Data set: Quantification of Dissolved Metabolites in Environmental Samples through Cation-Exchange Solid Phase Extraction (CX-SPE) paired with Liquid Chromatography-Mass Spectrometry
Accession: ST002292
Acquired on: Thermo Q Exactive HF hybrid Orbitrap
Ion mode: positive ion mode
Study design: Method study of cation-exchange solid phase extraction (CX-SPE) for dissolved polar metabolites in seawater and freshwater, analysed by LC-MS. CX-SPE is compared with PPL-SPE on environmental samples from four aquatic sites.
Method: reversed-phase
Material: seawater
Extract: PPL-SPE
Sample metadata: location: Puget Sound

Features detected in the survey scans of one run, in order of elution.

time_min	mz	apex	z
1.10	195.113	1.3e5	-
1.10	344.098	1.3e5	-
1.10	142.034	1.2e5	-
1.10	199.059	1.1e5	-
1.10	286.165	9.0e4	-
1.10	148.523	8.4e4	-
1.10	310.129	7.9e4	-
1.10	194.081	7.9e4	-
1.10	159.065	2.9e5	-
1.10	284.099	2.7e5	-
1.10	133.029	2.1e5	-
1.10	290.171	1.5e5	-
1.10	224.023	1.4e5	-
1.10	397.125	1.3e5	-
1.10	130.526	1.1e5	-
1.10	94.046	9.9e4	-
1.10	139.039	9.6e4	-
1.10	125.037	9.5e4	-
1.10	237.087	9.3e4	-
1.10	339.155	6.9e4	-
1.11	253.118	2.8e5	-
1.11	388.124	1.4e5	-
1.11	121.521	9.1e4	-
1.11	306.119	9.0e4	-
1.11	356.134	6.7e4	-
1.11	127.125	4.6e5	-
1.11	230.139	2.9e5	-
1.11	240.108	1.8e5	-
1.11	144.048	1.7e5	-
1.11	245.113	1.1e5	-
1.11	212.092	9.4e4	-
1.11	334.150	7.3e4	-
1.11	153.102	7.3e4	-
1.12	173.130	4.2e5	-
1.12	276.108	2.9e5	-
1.12	245.063	2.7e5	-
1.12	189.123	2.2e5	-
1.12	172.957	2.1e5	-
1.12	170.154	1.9e5	-
1.12	109.092	1.3e5	-
1.12	400.124	1.0e5	-
1.12	273.145	8.3e4	-
1.12	404.155	7.5e4	-
1.12	266.103	7.0e4	-
1.12	301.140	6.8e4	-
1.13	321.166	1.1e5	-
1.13	236.128	1.1e5	-
1.13	180.073	1.1e5	-
1.13	268.139	9.7e4	-
1.13	174.954	7.9e4	-
1.13	181.097	2.3e5	-
1.13	149.060	1.3e5	-
1.13	165.046	1.3e5	-
1.13	318.166	1.1e5	-
1.13	288.192	1.0e5	-
1.13	279.098	9.5e4	-
1.13	157.097	9.4e4	-
1.13	240.087	8.9e4	-
1.13	348.177	7.8e4	-
1.13	372.093	7.0e4	-
1.13	324.119	6.9e4	-
1.13	296.113	6.9e4	-
1.13	411.140	6.7e4	-
1.14	274.176	1.5e5	-
1.14	187.060	1.2e5	-
1.14	275.160	9.3e4	-
1.14	131.049	8.2e4	-
1.14	130.065	7.9e4	-
1.14	398.109	7.6e4	-
1.14	101.985	6.9e4	-
1.14	154.050	6.9e4	-
1.14	183.063	2.4e5	-
1.14	206.139	1.7e5	-
1.14	199.097	1.5e5	-
1.14	192.087	1.3e5	-
1.14	136.526	1.2e5	-
1.14	175.060	9.8e4	-
1.14	306.155	8.8e4	-
1.14	278.124	8.0e4	-
1.14	91.028	7.5e4	-
1.14	425.119	6.8e4	-
1.14	155.082	6.5e4	-
1.15	158.081	3.4e5	-
1.15	157.050	3.2e5	-
1.15	197.042	3.0e5	-
1.15	129.055	1.9e5	-
1.15	304.187	1.3e5	-
1.15	240.160	1.0e5	-
1.15	148.034	9.9e4	-
1.15	254.034	7.5e4	-
1.15	220.118	4.2e5	-
1.15	181.026	3.1e5	-
1.15	198.053	1.0e5	-
1.15	175.097	9.7e4	-
1.15	152.036	8.1e4	-
1.15	152.995	7.0e4	-
1.16	220.155	2.9e5	-
1.16	226.084	2.1e5	-
1.16	192.123	1.5e5	-
1.16	192.115	1.4e5	-
